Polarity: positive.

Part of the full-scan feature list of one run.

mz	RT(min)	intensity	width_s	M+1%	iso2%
258.095	1.02	1.3e1	5	-	-
573.054	1.07	6.1e0	5	-	-
177.962	1.07	5.1e0	6	-	-
134.055	1.10	1.3e1	3	-	-
202.946	1.10	1.1e1	4	-	-
157.015	1.11	6.4e1	11	-	-
148.066	1.11	5.6e1	5	-	-
133.056	1.12	1.1e1	6	-	-
185.004	1.12	2.9e1	5	-	-
139.036	1.12	2.7e1	4	-	-
490.177	1.12	1.8e1	5	-	-
205.940	1.14	1.6e1	5	-	-
148.062	1.15	5.0e1	6	-	-
138.055	1.15	1.6e1	3	-	-
111.032	1.18	2.0e1	5	-	-
114.972	1.18	1.3e1	6	-	-
383.061	1.18	1.3e1	5	-	-
382.075	1.19	1.9e1	5	-	-
178.038	1.19	1.3e1	4	-	-
131.037	1.20	1.8e1	5	-	-
134.059	1.22	1.2e1	5	-	-
182.978	1.22	8.1e0	4	-	-
104.106	1.23	9.1e0	5	-	-
154.974	1.23	6.4e0	6	-	-
145.942	1.23	5.1e0	3	-	-
141.961	1.24	8.7e1	5	-	-
130.007	1.24	3.3e0	4	-	-
127.045	1.25	1.2e1	5	-	-
101.063	1.26	6.1e0	4	-	-
203.043	1.27	4.6e0	4	-	-
365.102	1.28	5.3e1	6	-	-
149.947	1.28	8.4e0	5	-	-
260.975	1.29	4.7e0	5	-	-
117.947	1.30	9.1e0	6	-	-
130.974	1.34	3.6e1	4	-	-
277.021	1.34	1.3e1	4	-	-
101.045	1.35	1.1e1	3	-	-
185.008	1.37	8.1e1	4	-	-
158.964	1.39	7.8e1	12	-	-
157.991	1.39	6.3e0	4	-	-
